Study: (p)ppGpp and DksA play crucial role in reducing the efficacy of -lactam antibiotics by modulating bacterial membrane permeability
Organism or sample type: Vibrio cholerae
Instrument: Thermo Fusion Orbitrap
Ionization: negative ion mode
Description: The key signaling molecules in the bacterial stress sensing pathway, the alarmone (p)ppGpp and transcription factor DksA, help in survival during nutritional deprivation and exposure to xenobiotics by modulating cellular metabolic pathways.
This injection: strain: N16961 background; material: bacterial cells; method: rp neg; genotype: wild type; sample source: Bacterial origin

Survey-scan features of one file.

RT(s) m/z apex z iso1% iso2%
3 105.9357 2.5e4 - - -
3 205.9233 2.4e4 - - -
3 264.8742 2.0e4 - - -
3 196.8849 1.8e4 - - -
3 106.9435 1.3e4 - - -
5 408.8233 2.7e4 - - -
5 235.9087 1.3e4 - - -
8 186.9340 1.3e4 - - -
8 489.8241 1.2e4 - - -
8 250.9079 4.2e3 - - -
8 530.7921 3.4e3 - - -
8 308.7694 3.0e3 - - -
10 686.7517 5.9e3 - - -
10 342.8775 4.7e3 - - -
10 163.0399 3.7e3 - - -
10 94.9948 3.2e3 - - -
10 524.7759 3.2e3 - - -
10 177.0404 2.6e3 - - -
12 540.8213 1.4e4 - - -
12 91.2350 6.6e3 - - -
12 384.8623 6.5e3 - - -
12 488.8077 4.6e3 - - -
12 264.8820 3.7e3 - - -
14 90.7736 5.9e3 - - -
14 265.8774 4.3e3 - - -
14 114.0195 4.1e3 - - -
14 130.9923 3.4e3 - - -
16 91.0115 1.2e4 - - -
16 608.8089 6.9e3 - - -
16 592.7309 4.9e3 - - -
16 123.0279 3.8e3 - - -
16 135.0305 3.2e3 - - -
17 162.9823 5.2e3 - - -
17 249.9423 4.9e3 - - -
17 113.0606 4.2e3 - - -
17 678.0960 4.0e3 - - -
17 439.8365 3.5e3 - - -
17 401.8524 3.4e3 - - -
17 325.9066 3.0e3 - - -
17 170.8726 2.9e3 - - -
